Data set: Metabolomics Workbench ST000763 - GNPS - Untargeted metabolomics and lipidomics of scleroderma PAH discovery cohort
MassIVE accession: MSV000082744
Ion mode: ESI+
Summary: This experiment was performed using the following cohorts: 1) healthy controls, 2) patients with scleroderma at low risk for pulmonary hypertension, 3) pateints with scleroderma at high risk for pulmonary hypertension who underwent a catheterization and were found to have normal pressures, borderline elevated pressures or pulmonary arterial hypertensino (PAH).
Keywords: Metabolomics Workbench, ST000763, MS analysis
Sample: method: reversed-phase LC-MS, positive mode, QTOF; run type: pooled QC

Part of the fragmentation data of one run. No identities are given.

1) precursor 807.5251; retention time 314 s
184.074, 59
185.078, 13
478.324, 3
541.463, 3
565.369, 4
607.422, 11
616.169, 6
616.196, 3
624.498, 4
642.424, 61
661.461, 35
662.475, 100
663.499, 9
664.467, 6
665.494, 8
666.474, 14
666.499, 5
691.469, 4
707.474, 12
709.561, 6
709.599, 12
723.510, 3
723.552, 12
724.547, 14
725.543, 28
725.588, 3
745.532, 40
747.489, 3
748.499, 6
749.499, 5
749.556, 30
749.586, 5
749.609, 3
761.545, 11
776.518, 3
804.979, 4

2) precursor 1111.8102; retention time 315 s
540.482, 3
621.349, 2
664.458, 14
664.485, 3
697.512, 3
700.565, 2
701.566, 2
702.552, 1
721.021, 2
721.389, 2
721.424, 3
723.538, 68
724.512, 2
724.542, 8
724.563, 2
725.534, 2
739.520, 4
740.525, 3
797.532, 2
798.505, 4
1070.744, 2
1081.760, 5
1081.797, 6
1111.798, 100

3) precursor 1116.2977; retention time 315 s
540.482, 3
664.464, 13
707.586, 3
708.572, 5
723.540, 100
724.546, 15
725.546, 4
1085.295, 8
1116.305, 96

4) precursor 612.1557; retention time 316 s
207.032, 12
223.062, 26
266.999, 7
281.051, 93
297.081, 58
299.061, 10
355.069, 100
371.104, 5
373.079, 8
595.139, 26
612.161, 95

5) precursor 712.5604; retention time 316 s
59.064, 6
88.113, 2
159.030, 4
184.073, 25
239.239, 6
263.238, 4
281.249, 7
397.253, 8
421.263, 5
439.269, 4
518.491, 5
519.475, 9
528.479, 4
529.480, 23
540.482, 17
621.346, 4
641.464, 3
652.457, 2
652.479, 4
653.474, 43
659.483, 2
664.466, 28
677.220, 3
677.500, 11
677.521, 4
677.563, 2
683.013, 4
695.507, 100
699.537, 2
701.558, 77
702.571, 3

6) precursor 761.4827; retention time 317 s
163.110, 2
179.106, 3
184.074, 14
185.079, 2
203.142, 2
219.174, 78
464.298, 2
540.468, 4
576.273, 4
578.468, 2
602.527, 2
614.184, 18
616.177, 10
632.337, 29
664.465, 4
688.393, 34
701.493, 2
702.459, 2
702.544, 4
702.574, 3
703.566, 43
723.548, 9
731.516, 5
743.523, 2
744.456, 20
761.488, 100

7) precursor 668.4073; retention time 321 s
159.081, 8
215.145, 6
231.079, 4
253.125, 10
539.252, 8
595.315, 25
651.381, 100

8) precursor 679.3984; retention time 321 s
59.063, 37
184.073, 100
185.075, 27
186.077, 12
619.160, 15
619.181, 34
621.334, 23

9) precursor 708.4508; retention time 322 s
88.113, 100
184.075, 12
488.474, 9
506.494, 5
525.484, 6
621.339, 32
649.506, 7

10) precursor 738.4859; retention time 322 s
86.097, 2
88.113, 11
121.106, 2
141.015, 2
159.027, 4
184.073, 6
245.229, 2
263.240, 5
265.257, 7
279.236, 2
281.245, 10
341.249, 3
348.323, 3
349.272, 2
421.257, 4
423.275, 10
439.269, 8
441.294, 3
527.494, 3
545.489, 13
549.489, 13
685.493, 4
703.518, 29
711.553, 4
712.539, 3
721.443, 3
721.523, 100
738.483, 92

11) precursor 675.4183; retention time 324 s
184.072, 11
555.162, 1
556.155, 1
571.169, 1
614.179, 1
615.178, 8
616.155, 1
616.176, 2
617.173, 6
657.537, 1
675.420, 100

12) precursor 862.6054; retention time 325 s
184.075, 11
413.261, 7
414.266, 21
415.275, 17
416.270, 7
470.377, 5
564.329, 3
602.525, 24
711.534, 2
774.560, 3
774.586, 3
775.564, 24
782.515, 2
802.521, 2
804.556, 100
844.608, 5
844.636, 3
862.611, 33

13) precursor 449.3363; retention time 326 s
59.063, 43
149.021, 1
350.339, 2
429.376, 1
431.376, 24
449.338, 100

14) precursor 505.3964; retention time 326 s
59.063, 72
115.088, 4
117.035, 2
165.091, 4
427.355, 2
445.378, 4
446.357, 4
505.401, 100

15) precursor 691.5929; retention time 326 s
125.000, 2
184.073, 100
185.075, 33
186.077, 16
673.552, 5
689.359, 3

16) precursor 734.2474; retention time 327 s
184.073, 6
185.076, 2
557.167, 3
616.176, 100
638.156, 3
674.227, 21
712.539, 2
730.542, 3
734.237, 5

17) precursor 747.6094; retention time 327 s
184.072, 45
689.554, 100
729.557, 2
729.597, 4
747.602, 100

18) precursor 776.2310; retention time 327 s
147.065, 3
207.031, 4
221.084, 3
223.063, 15
266.999, 13
281.051, 37
297.082, 15
341.018, 30
355.070, 70
371.101, 85
389.110, 7
415.035, 7
429.088, 49
445.120, 52
503.107, 36
519.138, 13
593.454, 9
717.443, 10
725.162, 2
741.194, 38
776.229, 100

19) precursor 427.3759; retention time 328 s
57.073, 15
88.116, 8
121.104, 15
126.135, 3
139.110, 37
149.100, 7
165.093, 18
185.118, 100
203.121, 4
203.140, 11
297.246, 19
315.242, 30
315.274, 7
325.275, 5
344.207, 12
397.246, 10
410.396, 8
410.433, 8

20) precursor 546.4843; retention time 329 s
55.055, 9
83.091, 9
100.114, 100
133.084, 5
193.198, 6
270.283, 7
403.231, 2
511.329, 2
528.441, 5
529.416, 10
546.485, 70

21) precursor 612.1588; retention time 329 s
73.049, 2
207.034, 11
223.065, 18
265.022, 3
266.999, 7
281.053, 55
283.265, 4
297.084, 38
297.107, 3
299.062, 7
355.072, 65
371.106, 13
373.091, 3
400.996, 3
414.264, 2
487.051, 3
505.089, 4
539.282, 3
595.139, 29
612.162, 100

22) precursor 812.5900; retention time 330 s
184.074, 11
627.528, 5
752.525, 6
754.540, 100

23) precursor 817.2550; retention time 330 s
59.063, 7
179.107, 3
184.073, 6
219.175, 6
470.233, 2
632.336, 2
688.397, 2
730.537, 63
744.456, 2
800.525, 6
817.257, 100

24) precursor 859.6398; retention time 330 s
59.063, 4
100.112, 2
184.073, 2
301.136, 2
413.268, 100
469.331, 22
469.364, 12
616.159, 2
623.477, 2
623.517, 3
731.538, 2
777.524, 2
801.585, 2
801.638, 4

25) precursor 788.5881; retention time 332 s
184.073, 13
599.501, 2
730.537, 100
788.591, 30

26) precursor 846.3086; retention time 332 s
88.111, 24
184.075, 7
219.179, 8
220.176, 4
414.274, 16
502.317, 17
711.532, 7
764.560, 7
787.482, 61
811.222, 51
829.518, 15
846.300, 100
846.315, 26

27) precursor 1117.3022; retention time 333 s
601.511, 5
617.184, 23
737.534, 22
737.584, 22
752.523, 49
753.538, 22
876.550, 18
1057.392, 13
1099.297, 33
1117.317, 100

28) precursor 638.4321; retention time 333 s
88.114, 29
223.052, 1
271.206, 1
279.115, 1
335.179, 2
453.122, 3
509.182, 13
565.247, 8
621.309, 49
638.432, 100

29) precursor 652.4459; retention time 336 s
101.112, 2
102.129, 27
339.289, 1
495.263, 2
551.322, 1
551.344, 1
617.492, 3
617.562, 3
635.345, 2
635.376, 11
652.448, 100

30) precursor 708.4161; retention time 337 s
88.114, 12
184.073, 9
567.491, 1
593.515, 2
691.438, 1
691.480, 1
706.132, 1
708.412, 100

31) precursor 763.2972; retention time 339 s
184.074, 6
219.177, 3
580.504, 2
616.177, 100
621.497, 2
622.492, 25
703.269, 3
704.484, 4
705.574, 4
763.292, 3

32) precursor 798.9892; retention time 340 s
149.026, 55
167.048, 8
184.073, 100
391.278, 43
391.291, 75
613.524, 39
614.085, 23
614.110, 8
615.504, 16
626.056, 24
739.492, 9
778.544, 26
798.995, 18

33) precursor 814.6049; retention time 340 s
184.073, 11
631.468, 5
755.461, 7
756.552, 100

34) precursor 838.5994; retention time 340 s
184.073, 11
780.554, 100
838.605, 31

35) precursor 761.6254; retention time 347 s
184.073, 24
703.573, 100
761.621, 22

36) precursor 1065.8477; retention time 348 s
184.073, 15
542.491, 4
666.480, 17
703.570, 100
725.553, 71
1065.842, 35

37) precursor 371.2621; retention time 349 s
58.069, 1
71.092, 1
81.077, 1
86.100, 2
88.116, 3
101.058, 1
102.129, 1
118.919, 2
129.058, 6
136.930, 2
157.097, 1
162.947, 21
184.071, 3
222.026, 3
224.142, 1
236.234, 3
239.140, 1
241.178, 1
241.188, 1
259.187, 2
264.270, 12
354.353, 3
354.379, 1
362.259, 31
371.266, 100

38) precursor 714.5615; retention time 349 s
184.074, 30
542.490, 8
573.486, 100
599.502, 4
666.479, 10
703.573, 31
706.533, 3

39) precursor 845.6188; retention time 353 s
184.073, 16
185.075, 4
264.267, 4
265.268, 2
521.510, 3
662.458, 2
741.515, 3
744.550, 46
745.580, 2
746.556, 3
751.581, 2
756.559, 6
757.554, 25
758.558, 100
785.461, 2
786.446, 15
787.579, 4
804.548, 5

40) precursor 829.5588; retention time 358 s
184.074, 7
624.508, 1
645.482, 2
646.487, 13
769.473, 1
770.478, 15
771.569, 6
826.924, 1
829.553, 100
